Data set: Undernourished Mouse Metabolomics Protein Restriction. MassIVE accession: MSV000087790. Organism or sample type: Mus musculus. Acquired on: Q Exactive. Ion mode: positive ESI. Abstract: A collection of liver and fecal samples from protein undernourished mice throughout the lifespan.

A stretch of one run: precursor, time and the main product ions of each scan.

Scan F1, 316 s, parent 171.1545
mass=72.047 height=100
mass=89.074 height=85
mass=171.155 height=83
mass=83.088 height=31
mass=55.056 height=22
mass=111.084 height=12
mass=109.105 height=10
mass=148.982 height=9
mass=125.100 height=8
mass=100.115 height=7
mass=67.056 height=5
mass=89.943 height=5
mass=69.072 height=4
mass=93.073 height=3
mass=135.122 height=3

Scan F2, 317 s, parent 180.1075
mass=180.107 height=100
mass=120.085 height=28
mass=121.092 height=21
mass=162.096 height=9
mass=138.096 height=2
mass=107.076 height=2
mass=106.068 height=1
mass=134.101 height=1
mass=93.073 height=1
mass=174.157 height=1
mass=122.109 height=1

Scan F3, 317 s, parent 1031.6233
mass=126.026 height=100
mass=480.293 height=85
mass=462.282 height=34
mass=159.122 height=17
mass=337.262 height=12
mass=147.121 height=10
mass=319.251 height=10
mass=108.015 height=9
mass=498.301 height=8
mass=105.073 height=8
mass=161.137 height=8
mass=95.088 height=8
mass=143.090 height=7
mass=107.089 height=7
mass=145.106 height=7
mass=131.089 height=7
mass=157.106 height=6
mass=133.105 height=6

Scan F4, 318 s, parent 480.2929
mass=126.026 height=100
mass=462.281 height=25
mass=337.262 height=19
mass=480.292 height=17
mass=105.073 height=12
mass=159.122 height=11
mass=355.274 height=10
mass=119.089 height=10
mass=81.072 height=9
mass=161.137 height=9
mass=93.073 height=9
mass=147.121 height=9
mass=107.089 height=8
mass=108.015 height=8
mass=95.088 height=7
mass=319.252 height=7
mass=157.106 height=6
mass=133.105 height=6

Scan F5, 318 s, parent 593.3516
mass=593.351 height=100
mass=344.183 height=95
mass=343.175 height=52
mass=285.168 height=33
mass=468.263 height=17
mass=211.129 height=15
mass=164.076 height=13
mass=225.145 height=12
mass=136.080 height=11
mass=469.271 height=10
mass=271.152 height=10
mass=212.137 height=9
mass=270.145 height=6
mass=283.153 height=6
mass=180.107 height=6
mass=269.137 height=4
mass=126.095 height=3
mass=83.088 height=3

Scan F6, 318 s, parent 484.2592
mass=359.170 height=100
mass=331.175 height=28
mass=152.075 height=20
mass=271.152 height=17
mass=166.091 height=16
mass=180.107 height=16
mass=110.063 height=12
mass=303.180 height=10
mass=299.147 height=6
mass=258.144 height=5
mass=198.121 height=4
mass=194.088 height=4
mass=484.259 height=4
mass=124.079 height=4
mass=313.166 height=3
mass=253.141 height=3
mass=291.180 height=3
mass=211.129 height=3

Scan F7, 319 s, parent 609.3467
mass=180.107 height=100
mass=303.179 height=41
mass=124.080 height=21
mass=466.248 height=8
mass=138.096 height=7
mass=591.333 height=7
mass=164.076 height=6
mass=181.111 height=5
mass=120.084 height=5
mass=484.257 height=5
mass=317.159 height=5
mass=304.182 height=4
mass=96.084 height=3
mass=287.147 height=3
mass=344.183 height=3
mass=136.080 height=3
mass=343.175 height=3
mass=182.086 height=2

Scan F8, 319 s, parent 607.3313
mass=180.107 height=100
mass=303.179 height=47
mass=124.079 height=17
mass=482.244 height=12
mass=164.075 height=10
mass=138.095 height=7
mass=182.087 height=5
mass=287.147 height=4
mass=136.080 height=4
mass=120.084 height=4
mass=96.084 height=3
mass=121.092 height=3
mass=317.158 height=2
mass=359.171 height=2

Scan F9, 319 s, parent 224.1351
mass=224.135 height=100
mass=93.073 height=70
mass=165.060 height=38
mass=79.057 height=22
mass=121.069 height=19
mass=58.067 height=16
mass=91.057 height=16
mass=60.083 height=9
mass=119.053 height=8
mass=95.052 height=6
mass=113.967 height=5
mass=105.048 height=3
mass=200.978 height=3
mass=159.974 height=2
mass=141.963 height=2
mass=56.944 height=2
mass=155.979 height=2
mass=103.057 height=2

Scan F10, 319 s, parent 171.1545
mass=72.047 height=100
mass=89.074 height=90
mass=171.154 height=88
mass=83.088 height=34
mass=55.056 height=22
mass=109.105 height=15
mass=111.084 height=11
mass=125.100 height=10
mass=148.981 height=8
mass=89.943 height=7
mass=107.089 height=7
mass=100.115 height=6
mass=67.056 height=6
mass=113.063 height=5
mass=95.089 height=5
mass=130.971 height=5
mass=93.072 height=5
mass=80.039 height=4

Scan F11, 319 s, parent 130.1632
mass=130.163 height=100
mass=88.115 height=52
mass=87.007 height=11
mass=74.099 height=9
mass=57.072 height=8
mass=74.026 height=7
mass=84.084 height=4
mass=78.001 height=4
mass=113.967 height=3
mass=86.099 height=2
mass=85.068 height=2
mass=56.966 height=2

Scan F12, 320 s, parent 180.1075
mass=180.107 height=100
mass=120.084 height=28
mass=121.092 height=23
mass=162.096 height=8
mass=138.095 height=4
mass=153.058 height=3
mass=78.079 height=3
mass=124.877 height=3
mass=67.056 height=3
mass=106.069 height=3
mass=86.011 height=3
mass=62.920 height=2

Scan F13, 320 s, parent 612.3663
mass=180.107 height=100
mass=303.179 height=36
mass=181.111 height=21
mass=304.183 height=19
mass=124.080 height=19
mass=138.096 height=9
mass=126.025 height=7
mass=462.280 height=7
mass=164.076 height=5
mass=120.084 height=4
mass=480.292 height=4
mass=498.302 height=4
mass=486.274 height=4
mass=96.083 height=3
mass=337.262 height=3
mass=487.273 height=3
mass=227.149 height=3
mass=303.213 height=3

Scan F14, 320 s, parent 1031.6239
mass=126.026 height=100
mass=480.292 height=64
mass=462.282 height=30
mass=498.304 height=14
mass=337.263 height=14
mass=105.073 height=12
mass=159.122 height=11
mass=147.121 height=10
mass=119.089 height=9
mass=199.155 height=8
mass=133.105 height=8
mass=81.072 height=7
mass=108.014 height=7
mass=95.088 height=7
mass=145.106 height=7
mass=173.137 height=7
mass=319.253 height=7
mass=70.067 height=6

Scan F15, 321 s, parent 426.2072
mass=165.096 height=100
mass=301.189 height=30
mass=426.207 height=28
mass=203.113 height=23
mass=283.178 height=12
mass=126.026 height=12
mass=137.100 height=11
mass=149.101 height=9
mass=189.097 height=8
mass=177.097 height=7
mass=109.104 height=7
mass=93.072 height=7
mass=208.070 height=6
mass=55.056 height=6
mass=273.157 height=6
mass=205.128 height=5
mass=67.056 height=5
mass=119.089 height=5

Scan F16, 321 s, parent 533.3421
mass=126.026 height=100
mass=480.292 height=74
mass=462.281 height=35
mass=159.122 height=15
mass=337.262 height=14
mass=105.073 height=10
mass=161.137 height=9
mass=355.274 height=9
mass=95.088 height=9
mass=498.304 height=8
mass=147.121 height=8
mass=119.089 height=8
mass=108.015 height=8
mass=133.105 height=8
mass=81.072 height=8
mass=145.106 height=7
mass=93.073 height=7
mass=107.089 height=7

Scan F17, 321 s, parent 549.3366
mass=478.277 height=100
mass=126.026 height=57
mass=496.288 height=22
mass=197.139 height=17
mass=171.122 height=13
mass=307.250 height=13
mass=199.154 height=12
mass=300.192 height=12
mass=105.073 height=11
mass=253.203 height=11
mass=81.072 height=11
mass=159.122 height=10
mass=93.073 height=10
mass=514.300 height=10
mass=107.089 height=10
mass=460.264 height=10
mass=145.106 height=9
mass=335.247 height=9

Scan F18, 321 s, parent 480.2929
mass=126.026 height=100
mass=462.281 height=32
mass=337.262 height=18
mass=480.291 height=17
mass=105.073 height=11
mass=159.122 height=11
mass=147.121 height=10
mass=81.072 height=10
mass=108.015 height=10
mass=355.274 height=10
mass=119.089 height=9
mass=133.105 height=9
mass=95.088 height=9
mass=145.106 height=9
mass=161.137 height=9
mass=93.073 height=8
mass=319.253 height=8
mass=107.089 height=8

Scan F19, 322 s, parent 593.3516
mass=344.183 height=100
mass=593.351 height=81
mass=343.175 height=44
mass=285.168 height=36
mass=211.129 height=13
mass=164.076 height=11
mass=468.263 height=11
mass=136.080 height=10
mass=271.152 height=9
mass=469.270 height=9
mass=212.137 height=9
mass=225.145 height=8
mass=270.144 height=6
mass=180.107 height=6
mass=283.153 height=5
mass=269.137 height=4
mass=55.056 height=4
mass=83.088 height=3

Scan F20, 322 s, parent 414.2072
mass=151.080 height=100
mass=152.083 height=50
mass=126.026 height=42
mass=191.113 height=16
mass=192.117 height=13
mass=290.192 height=12
mass=123.084 height=11
mass=95.088 height=10
mass=69.072 height=7
mass=272.180 height=7
mass=289.188 height=6
mass=123.120 height=5
mass=124.088 height=5
mass=81.072 height=4
mass=264.135 height=4
mass=276.134 height=4
mass=277.139 height=4
mass=177.096 height=3

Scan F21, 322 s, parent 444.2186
mass=165.096 height=100
mass=301.189 height=30
mass=426.206 height=28
mass=203.112 height=22
mass=137.100 height=12
mass=109.104 height=9
mass=283.178 height=9
mass=149.101 height=9
mass=126.026 height=9
mass=208.070 height=8
mass=177.097 height=7
mass=189.097 height=6
mass=93.073 height=6
mass=119.089 height=5
mass=191.113 height=5
mass=97.104 height=5
mass=107.089 height=5
mass=205.128 height=4

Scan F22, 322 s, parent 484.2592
mass=359.171 height=100
mass=331.175 height=29
mass=152.075 height=19
mass=180.108 height=15
mass=166.092 height=13
mass=110.063 height=13
mass=271.152 height=13
mass=303.179 height=8
mass=211.129 height=5
mass=299.147 height=5
mass=484.256 height=4
mass=194.087 height=4
mass=164.076 height=4
mass=108.084 height=4
mass=253.142 height=3
mass=313.165 height=3
mass=258.144 height=3
mass=198.121 height=3

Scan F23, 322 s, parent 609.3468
mass=180.107 height=100
mass=303.179 height=47
mass=124.079 height=22
mass=484.259 height=7
mass=138.095 height=7
mass=181.111 height=6
mass=164.076 height=6
mass=120.084 height=5
mass=287.148 height=4
mass=466.248 height=4
mass=304.182 height=4
mass=591.336 height=4
mass=136.080 height=3
mass=182.087 height=3
mass=121.092 height=3
mass=96.084 height=3
mass=134.101 height=2
mass=136.116 height=2

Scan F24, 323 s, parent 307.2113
mass=182.123 height=100
mass=122.100 height=83
mass=307.211 height=21
mass=247.188 height=17
mass=164.112 height=14
mass=83.088 height=14
mass=55.056 height=9
mass=126.095 height=8
mass=289.199 height=4
mass=136.116 height=3
mass=105.073 height=3
mass=55.020 height=3
mass=119.089 height=2
mass=108.084 height=2

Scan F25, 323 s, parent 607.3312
mass=180.107 height=100
mass=303.179 height=38
mass=124.080 height=21
mass=482.243 height=14
mass=164.076 height=13
mass=138.096 height=8
mass=136.080 height=7
mass=120.085 height=5
mass=287.147 height=5
mass=182.086 height=4
mass=121.092 height=3
mass=122.064 height=3
mass=134.100 height=2
mass=136.116 height=2

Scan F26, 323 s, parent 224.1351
mass=224.135 height=100
mass=93.073 height=71
mass=165.060 height=38
mass=79.057 height=25
mass=121.069 height=22
mass=91.057 height=19
mass=58.067 height=13
mass=60.083 height=10
mass=119.053 height=9
mass=95.052 height=6
mass=113.967 height=5
mass=155.980 height=4
mass=105.048 height=3
mass=77.041 height=3
mass=103.058 height=2
mass=200.979 height=2
mass=53.040 height=2
mass=177.963 height=2

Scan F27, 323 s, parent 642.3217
mass=162.096 height=100
mass=206.088 height=54
mass=517.234 height=29
mass=642.320 height=11
mass=120.085 height=8
mass=180.107 height=7
mass=124.080 height=7
mass=132.085 height=5
mass=499.225 height=5
mass=166.091 height=5
mass=224.098 height=5
mass=148.080 height=4
mass=134.101 height=4
mass=178.092 height=3
mass=138.096 height=3
mass=188.076 height=3
mass=430.211 height=3
mass=164.076 height=3

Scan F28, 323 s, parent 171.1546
mass=171.154 height=100
mass=72.047 height=95
mass=89.074 height=76
mass=83.088 height=24
mass=55.056 height=19
mass=111.084 height=9
mass=100.115 height=6
mass=89.943 height=6
mass=148.982 height=6
mass=113.063 height=5
mass=130.971 height=5
mass=107.954 height=5
mass=85.067 height=4
mass=109.105 height=3
mass=84.100 height=3
mass=71.052 height=3
mass=66.936 height=3

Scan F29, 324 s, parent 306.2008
mass=113.063 height=100
mass=97.068 height=19
mass=180.108 height=14
mass=101.063 height=14
mass=67.056 height=9
mass=181.111 height=9
mass=99.047 height=7
mass=69.072 height=6
mass=53.943 height=5
mass=87.898 height=5
mass=59.092 height=5

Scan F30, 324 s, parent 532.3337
mass=126.026 height=100
mass=478.276 height=39
mass=479.280 height=37
mass=461.269 height=21
mass=335.246 height=17
mass=497.290 height=15
mass=460.267 height=14
mass=496.288 height=12
mass=336.251 height=12
mass=515.301 height=11
mass=480.293 height=10
mass=159.122 height=9
mass=208.070 height=9
mass=157.106 height=8
mass=95.088 height=8
mass=93.073 height=8
mass=145.106 height=8
mass=317.236 height=8

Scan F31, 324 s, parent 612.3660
mass=180.107 height=100
mass=181.111 height=24
mass=303.180 height=19
mass=304.183 height=11
mass=124.080 height=10
mass=138.096 height=6
mass=120.084 height=5
mass=462.282 height=4
mass=305.193 height=4
mass=126.026 height=3
mass=83.088 height=3
mass=164.076 height=2
mass=121.093 height=2
mass=126.095 height=2
mass=162.097 height=2

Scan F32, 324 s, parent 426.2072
mass=165.096 height=100
mass=301.189 height=30
mass=426.208 height=26
mass=203.113 height=25
mass=126.026 height=15
mass=109.105 height=9
mass=137.100 height=9
mass=107.089 height=9
mass=283.179 height=8
mass=149.101 height=8
mass=177.096 height=8
mass=208.070 height=8
mass=93.073 height=8
mass=67.056 height=7
mass=205.127 height=6
mass=135.085 height=6
mass=189.096 height=6
mass=81.072 height=6

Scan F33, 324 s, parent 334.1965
mass=97.068 height=100
mass=113.063 height=45
mass=101.063 height=31
mass=69.072 height=30
mass=81.072 height=27
mass=91.057 height=25
mass=59.051 height=24
mass=109.068 height=23
mass=123.084 height=20
mass=55.056 height=20
mass=57.035 height=18
mass=115.079 height=18
mass=169.091 height=18
mass=99.047 height=17
mass=71.051 height=17
mass=95.088 height=16
mass=334.194 height=16
mass=67.057 height=13

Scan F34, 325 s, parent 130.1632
mass=130.163 height=100
mass=88.115 height=45
mass=87.007 height=13
mass=74.099 height=11
mass=74.026 height=10
mass=57.072 height=9
mass=78.001 height=4
mass=113.967 height=3
mass=84.083 height=3
mass=102.095 height=2
mass=85.067 height=2
mass=96.012 height=2
mass=57.074 height=2
mass=84.047 height=2

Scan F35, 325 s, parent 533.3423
mass=126.026 height=100
mass=480.292 height=78
mass=462.281 height=44
mass=337.262 height=18
mass=159.122 height=14
mass=105.073 height=10
mass=147.122 height=10
mass=498.303 height=9
mass=161.137 height=9
mass=355.274 height=9
mass=95.088 height=8
mass=319.252 height=8
mass=93.073 height=8
mass=199.154 height=8
mass=145.106 height=8
mass=208.070 height=8
mass=107.089 height=7
mass=133.105 height=7

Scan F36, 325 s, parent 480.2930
mass=126.026 height=100
mass=462.281 height=33
mass=337.263 height=23
mass=480.292 height=20
mass=159.122 height=13
mass=105.073 height=12
mass=119.089 height=11
mass=93.073 height=11
mass=107.089 height=9
mass=147.121 height=9
mass=81.072 height=9
mass=161.137 height=8
mass=133.105 height=8
mass=319.251 height=8
mass=95.088 height=8
mass=145.105 height=8
mass=131.090 height=7
mass=121.105 height=7

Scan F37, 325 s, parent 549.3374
mass=478.277 height=100
mass=126.026 height=51
mass=496.289 height=26
mass=197.139 height=15
mass=253.203 height=14
mass=307.252 height=14
mass=159.122 height=13
mass=514.297 height=10
mass=81.073 height=10
mass=105.073 height=10
mass=95.088 height=10
mass=171.122 height=9
mass=460.266 height=9
mass=335.246 height=9
mass=145.106 height=8
mass=107.089 height=8
mass=119.089 height=7
mass=108.015 height=7

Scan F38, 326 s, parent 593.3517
mass=344.183 height=100
mass=593.351 height=93
mass=343.175 height=57
mass=285.168 height=36
mass=211.129 height=16
mass=468.263 height=15
mass=164.076 height=14
mass=225.145 height=12
mass=136.080 height=11
mass=469.271 height=9
mass=271.152 height=9
mass=180.107 height=8
mass=212.137 height=8
mass=270.144 height=7
mass=269.138 height=6
mass=283.152 height=5
mass=345.185 height=5
mass=55.056 height=4

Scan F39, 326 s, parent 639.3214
mass=166.091 height=100
mass=148.080 height=60
mass=305.122 height=60
mass=430.210 height=55
mass=112.043 height=33
mass=124.080 height=32
mass=412.198 height=32
mass=273.167 height=30
mass=106.069 height=27
mass=287.111 height=23
mass=639.316 height=21
mass=180.107 height=17
mass=84.047 height=15
mass=210.119 height=14
mass=259.115 height=13
mass=287.148 height=13
mass=484.225 height=10
mass=56.052 height=10

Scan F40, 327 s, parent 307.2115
mass=182.123 height=100
mass=122.100 height=78
mass=307.211 height=21
mass=247.188 height=18
mass=164.112 height=14
mass=83.088 height=13
mass=126.095 height=8
mass=55.056 height=8
mass=289.200 height=4
mass=105.073 height=3
mass=119.089 height=3
mass=136.116 height=2
mass=108.084 height=2
mass=55.020 height=2

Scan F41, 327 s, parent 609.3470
mass=180.108 height=100
mass=303.180 height=40
mass=124.080 height=19
mass=484.259 height=11
mass=164.076 height=10
mass=138.096 height=6
mass=181.112 height=4
mass=287.148 height=4
mass=182.087 height=4
mass=120.084 height=4
mass=136.080 height=3
mass=304.184 height=3
mass=136.117 height=3
mass=591.336 height=3
mass=121.093 height=3
mass=317.160 height=3
mass=466.248 height=3
mass=299.148 height=2

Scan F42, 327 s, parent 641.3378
mass=166.091 height=100
mass=112.043 height=94
mass=430.210 height=75
mass=305.123 height=58
mass=148.080 height=58
mass=641.336 height=46
mass=180.107 height=39
mass=162.096 height=38
mass=150.096 height=33
mass=108.084 height=33
mass=432.226 height=30
mass=412.198 height=29
mass=106.069 height=27
mass=124.080 height=26
mass=84.047 height=22
mass=287.111 height=19
mass=498.237 height=18
mass=273.168 height=18

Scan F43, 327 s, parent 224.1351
mass=224.135 height=100
mass=93.073 height=67
mass=165.060 height=35
mass=79.057 height=21
mass=121.069 height=21
mass=91.057 height=15
mass=58.067 height=14
mass=60.083 height=8
mass=119.053 height=7
mass=95.052 height=5
mass=113.967 height=3
mass=105.048 height=3
mass=77.041 height=3
mass=103.057 height=3
mass=53.040 height=2
mass=159.975 height=2
mass=141.963 height=1
mass=151.845 height=1

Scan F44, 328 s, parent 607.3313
mass=180.107 height=100
mass=303.179 height=45
mass=124.080 height=18
mass=482.242 height=10
mass=164.075 height=10
mass=138.096 height=7
mass=287.146 height=6
mass=136.080 height=4
mass=120.085 height=4
mass=122.064 height=4
mass=182.087 height=4
mass=305.159 height=3
mass=121.092 height=3
mass=162.097 height=3
mass=359.172 height=2

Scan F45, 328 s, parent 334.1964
mass=97.068 height=100
mass=113.063 height=46
mass=101.063 height=45
mass=131.074 height=34
mass=69.072 height=30
mass=95.088 height=28
mass=115.079 height=25
mass=57.035 height=24
mass=109.068 height=21
mass=55.056 height=20
mass=99.047 height=20
mass=59.051 height=19
mass=81.072 height=18
mass=149.064 height=18
mass=123.084 height=17
mass=111.084 height=17
mass=79.057 height=15
mass=169.091 height=15

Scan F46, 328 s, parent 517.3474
mass=126.026 height=100
mass=464.297 height=69
mass=463.284 height=45
mass=338.266 height=19
mass=462.281 height=17
mass=119.089 height=15
mass=481.296 height=15
mass=105.073 height=14
mass=93.073 height=14
mass=81.072 height=13
mass=107.089 height=13
mass=95.088 height=13
mass=159.122 height=12
mass=208.070 height=11
mass=133.105 height=11
mass=337.263 height=10
mass=161.138 height=10
mass=147.121 height=10

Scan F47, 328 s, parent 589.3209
mass=346.202 height=100
mass=589.321 height=86
mass=464.232 height=84
mass=333.194 height=53
mass=465.240 height=45
mass=348.217 height=29
mass=406.226 height=23
mass=299.148 height=15
mass=211.130 height=13
mass=318.169 height=12
mass=405.216 height=7
mass=301.166 height=6
mass=421.250 height=6
mass=466.249 height=6
mass=297.130 height=6
mass=447.231 height=6
mass=108.085 height=5
mass=416.473 height=5

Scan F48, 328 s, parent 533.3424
mass=462.281 height=100
mass=126.026 height=81
mass=480.292 height=64
mass=337.262 height=31
mass=498.303 height=20
mass=209.139 height=18
mass=319.251 height=17
mass=159.122 height=15
mass=199.154 height=12
mass=213.170 height=12
mass=227.150 height=11
mass=208.070 height=11
mass=157.106 height=11
mass=107.089 height=10
mass=105.073 height=10
mass=119.089 height=10
mass=145.106 height=10
mass=81.072 height=10

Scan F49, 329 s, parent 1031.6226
mass=462.281 height=100
mass=126.026 height=66
mass=480.292 height=51
mass=337.263 height=28
mass=498.304 height=21
mass=209.139 height=19
mass=319.251 height=18
mass=227.151 height=14
mass=208.070 height=13
mass=199.154 height=12
mass=159.122 height=12
mass=105.073 height=11
mass=107.089 height=10
mass=157.106 height=10
mass=81.072 height=10
mass=213.170 height=9
mass=119.089 height=9
mass=95.088 height=8

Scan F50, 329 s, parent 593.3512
mass=344.183 height=100
mass=593.351 height=88
mass=343.175 height=52
mass=285.168 height=39
mass=136.080 height=17
mass=468.262 height=17
mass=211.129 height=14
mass=164.076 height=14
mass=225.145 height=13
mass=271.152 height=10
mass=469.271 height=10
mass=212.137 height=10
mass=270.145 height=9
mass=180.107 height=8
mass=269.137 height=6
mass=283.152 height=6
mass=83.088 height=4
mass=120.084 height=3

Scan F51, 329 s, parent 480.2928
mass=126.026 height=100
mass=462.281 height=59
mass=337.263 height=33
mass=159.122 height=16
mass=105.073 height=15
mass=81.072 height=15
mass=319.252 height=14
mass=145.106 height=13
mass=480.291 height=13
mass=157.106 height=12
mass=119.089 height=11
mass=133.105 height=11
mass=107.089 height=11
mass=209.139 height=11
mass=227.150 height=10
mass=93.073 height=10
mass=199.154 height=10
mass=208.070 height=9

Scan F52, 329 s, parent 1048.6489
mass=462.281 height=100
mass=126.026 height=99
mass=480.292 height=69
mass=498.304 height=49
mass=337.262 height=42
mass=209.139 height=34
mass=227.150 height=32
mass=319.252 height=24
mass=516.314 height=24
mass=199.154 height=18
mass=213.171 height=18
mass=159.121 height=15
mass=171.122 height=15
mass=145.105 height=15
mass=119.089 height=15
mass=227.185 height=14
mass=208.070 height=14
mass=185.138 height=14

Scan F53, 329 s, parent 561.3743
mass=462.281 height=100
mass=126.026 height=35
mass=480.292 height=33
mass=337.262 height=19
mass=209.139 height=13
mass=319.251 height=13
mass=498.305 height=13
mass=561.374 height=11
mass=227.150 height=9
mass=199.154 height=8
mass=159.122 height=8
mass=145.106 height=7
mass=185.138 height=7
mass=208.070 height=7
mass=213.171 height=7
mass=107.089 height=6
mass=157.106 height=6
mass=119.089 height=6

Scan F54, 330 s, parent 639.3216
mass=166.091 height=100
mass=430.210 height=58
mass=148.080 height=50
mass=112.043 height=41
mass=305.123 height=35
mass=124.080 height=29
mass=639.321 height=28
mass=412.199 height=26
mass=180.107 height=19
mass=273.168 height=17
mass=106.068 height=17
mass=287.112 height=16
mass=84.047 height=12
mass=259.114 height=11
mass=210.119 height=11
mass=301.163 height=11
mass=231.155 height=10
mass=621.312 height=9

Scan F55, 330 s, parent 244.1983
mass=226.187 height=100
mass=180.180 height=21
mass=83.088 height=19
mass=81.072 height=14
mass=95.088 height=14
mass=163.153 height=12
mass=55.056 height=12
mass=97.104 height=10
mass=121.105 height=10
mass=69.072 height=10
mass=107.089 height=8
mass=93.073 height=7
mass=67.056 height=7
mass=57.072 height=7
mass=173.137 height=5
mass=79.057 height=4
mass=181.164 height=4
mass=124.116 height=4

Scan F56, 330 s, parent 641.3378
mass=112.043 height=100
mass=166.091 height=99
mass=430.210 height=79
mass=432.225 height=55
mass=180.107 height=52
mass=641.336 height=52
mass=150.096 height=51
mass=305.123 height=50
mass=148.080 height=49
mass=108.084 height=49
mass=124.080 height=39
mass=84.047 height=33
mass=162.096 height=32
mass=412.199 height=23
mass=275.183 height=23
mass=106.069 height=21
mass=498.240 height=20
mass=287.111 height=20

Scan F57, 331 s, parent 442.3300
mass=371.269 height=100
mass=389.280 height=45
mass=199.154 height=12
mass=145.106 height=12
mass=213.170 height=11
mass=159.122 height=11
mass=107.089 height=10
mass=119.089 height=10
mass=105.073 height=10
mass=95.089 height=9
mass=81.072 height=9
mass=93.073 height=9
mass=171.122 height=8
mass=147.121 height=8
mass=133.105 height=7
mass=261.156 height=7
mass=173.138 height=7
mass=157.106 height=6

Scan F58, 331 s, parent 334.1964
mass=97.068 height=100
mass=101.063 height=44
mass=113.063 height=41
mass=69.072 height=30
mass=131.074 height=30
mass=95.088 height=28
mass=115.079 height=22
mass=55.056 height=19
mass=109.068 height=19
mass=57.036 height=18
mass=59.051 height=17
mass=99.047 height=17
mass=123.084 height=17
mass=149.064 height=17
mass=79.057 height=16
mass=111.084 height=15
mass=81.072 height=13
mass=85.067 height=13

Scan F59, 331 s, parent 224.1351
mass=224.135 height=100
mass=93.073 height=69
mass=165.060 height=38
mass=121.068 height=23
mass=79.057 height=22
mass=91.057 height=17
mass=58.067 height=13
mass=60.083 height=8
mass=119.053 height=6
mass=95.052 height=5
mass=155.979 height=4
mass=113.967 height=3
mass=105.048 height=3
mass=77.041 height=3
mass=141.963 height=3
mass=103.057 height=3
mass=159.973 height=2
mass=200.979 height=2

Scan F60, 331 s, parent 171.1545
mass=171.154 height=100
mass=72.047 height=93
mass=89.074 height=92
mass=83.088 height=28
mass=55.056 height=24
mass=111.084 height=8
mass=100.115 height=7
mass=113.063 height=7
mass=148.981 height=7
mass=130.970 height=4
mass=89.942 height=4
mass=125.100 height=4
mass=57.035 height=3
mass=93.073 height=3
mass=84.016 height=3

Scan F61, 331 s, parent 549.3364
mass=478.277 height=100
mass=126.026 height=42
mass=496.289 height=20
mass=307.251 height=14
mass=460.265 height=14
mass=199.155 height=12
mass=81.072 height=12
mass=253.202 height=11
mass=119.090 height=11
mass=213.170 height=10
mass=514.300 height=10
mass=145.106 height=10
mass=105.073 height=9
mass=159.121 height=9
mass=197.138 height=8
mass=133.105 height=8
mass=157.106 height=8
mass=109.104 height=8

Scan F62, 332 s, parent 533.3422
mass=462.281 height=100
mass=126.026 height=78
mass=480.292 height=58
mass=337.262 height=31
mass=498.304 height=22
mass=209.139 height=18
mass=319.251 height=16
mass=159.122 height=14
mass=227.150 height=14
mass=157.106 height=12
mass=199.154 height=11
mass=133.105 height=10
mass=105.073 height=10
mass=107.089 height=10
mass=208.070 height=9
mass=119.089 height=9
mass=145.106 height=9
mass=81.072 height=9

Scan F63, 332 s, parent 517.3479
mass=126.026 height=100
mass=464.297 height=71
mass=463.284 height=47
mass=462.281 height=22
mass=338.265 height=17
mass=81.072 height=17
mass=105.073 height=16
mass=95.088 height=16
mass=159.122 height=15
mass=107.089 height=15
mass=133.105 height=14
mass=93.073 height=14
mass=119.089 height=14
mass=208.070 height=13
mass=481.295 height=12
mass=337.262 height=12
mass=147.121 height=12
mass=145.105 height=11

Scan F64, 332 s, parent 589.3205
mass=589.320 height=100
mass=464.232 height=78
mass=346.201 height=73
mass=333.192 height=56
mass=465.240 height=42
mass=348.218 height=29
mass=406.225 height=21
mass=211.130 height=13
mass=299.148 height=13
mass=318.170 height=12
mass=392.207 height=10
mass=421.252 height=10
mass=331.179 height=9
mass=301.164 height=8
mass=108.084 height=7
mass=253.141 height=7
mass=405.217 height=7
mass=180.108 height=7

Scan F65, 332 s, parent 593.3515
mass=344.183 height=100
mass=593.351 height=89
mass=343.175 height=55
mass=285.168 height=38
mass=468.262 height=16
mass=164.076 height=13
mass=211.130 height=13
mass=225.145 height=12
mass=180.107 height=12
mass=136.080 height=12
mass=212.137 height=9
mass=271.152 height=9
mass=270.144 height=8
mass=469.271 height=8
mass=283.153 height=6
mass=301.163 height=5
mass=55.056 height=4
mass=345.186 height=4

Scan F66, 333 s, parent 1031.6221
mass=462.281 height=100
mass=126.026 height=64
mass=480.292 height=45
mass=337.263 height=33
mass=498.304 height=19
mass=209.139 height=19
mass=319.252 height=17
mass=159.121 height=13
mass=227.150 height=12
mass=157.106 height=11
mass=145.106 height=11
mass=199.154 height=10
mass=107.089 height=8
mass=95.088 height=8
mass=208.070 height=8
mass=81.072 height=7
mass=105.073 height=7
mass=119.089 height=7

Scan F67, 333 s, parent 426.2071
mass=165.096 height=100
mass=426.206 height=29
mass=301.189 height=28
mass=373.285 height=27
mass=203.113 height=20
mass=126.026 height=14
mass=137.100 height=11
mass=355.273 height=11
mass=149.101 height=11
mass=283.178 height=10
mass=177.096 height=8
mass=109.105 height=8
mass=189.097 height=7
mass=93.073 height=7
mass=208.070 height=7
mass=107.089 height=6
mass=119.089 height=6
mass=95.088 height=5

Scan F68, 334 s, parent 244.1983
mass=226.187 height=100
mass=180.180 height=18
mass=83.088 height=16
mass=81.072 height=14
mass=95.088 height=13
mass=69.072 height=11
mass=55.056 height=10
mass=163.153 height=10
mass=107.089 height=9
mass=121.105 height=8
mass=97.104 height=8
mass=93.073 height=7
mass=57.072 height=6
mass=198.192 height=6
mass=181.164 height=5
mass=67.056 height=5
mass=79.057 height=5
mass=97.068 height=3

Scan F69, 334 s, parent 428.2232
mass=165.096 height=100
mass=137.100 height=11
mass=276.135 height=11
mass=109.105 height=5
mass=123.121 height=4
mass=126.026 height=4
mass=81.072 height=4
mass=428.220 height=4
mass=67.056 height=3
mass=119.089 height=2

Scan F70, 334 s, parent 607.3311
mass=166.091 height=100
mass=148.080 height=46
mass=291.179 height=39
mass=180.107 height=17
mass=106.068 height=9
mass=273.168 height=6
mass=482.243 height=6
mass=359.170 height=6
mass=303.178 height=6
mass=124.080 height=4
mass=305.159 height=3
mass=299.148 height=3
mass=164.076 height=3
mass=589.312 height=3
mass=107.076 height=3
mass=271.152 height=3
mass=607.327 height=2
mass=346.200 height=2

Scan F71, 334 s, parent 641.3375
mass=180.107 height=100
mass=112.043 height=71
mass=162.096 height=55
mass=166.091 height=55
mass=303.179 height=54
mass=124.079 height=44
mass=206.087 height=43
mass=432.226 height=41
mass=308.122 height=38
mass=108.084 height=38
mass=150.096 height=37
mass=148.080 height=36
mass=430.210 height=35
mass=641.338 height=31
mass=305.123 height=30
mass=398.218 height=26
mass=516.250 height=20
mass=216.109 height=19

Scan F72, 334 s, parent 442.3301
mass=371.269 height=100
mass=389.280 height=44
mass=145.106 height=12
mass=213.170 height=12
mass=95.088 height=10
mass=107.089 height=10
mass=119.089 height=10
mass=171.123 height=9
mass=105.073 height=9
mass=159.122 height=8
mass=147.122 height=8
mass=133.105 height=7
mass=93.073 height=7
mass=199.154 height=7
mass=81.072 height=6
mass=131.089 height=5
mass=109.105 height=5
mass=157.106 height=5

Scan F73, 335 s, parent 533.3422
mass=126.026 height=100
mass=462.281 height=98
mass=480.292 height=74
mass=337.262 height=32
mass=498.303 height=20
mass=209.139 height=20
mass=319.252 height=16
mass=159.122 height=16
mass=227.150 height=13
mass=199.155 height=12
mass=208.070 height=12
mass=107.089 height=11
mass=105.073 height=11
mass=145.106 height=11
mass=157.106 height=11
mass=81.072 height=10
mass=95.089 height=10
mass=131.090 height=9

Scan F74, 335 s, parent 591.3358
mass=343.175 height=100
mass=591.335 height=44
mass=164.076 height=17
mass=136.080 height=14
mass=466.248 height=9
mass=180.107 height=8
mass=211.130 height=7
mass=225.145 height=5
mass=467.254 height=4
mass=283.152 height=4
mass=299.148 height=2
mass=301.164 height=2
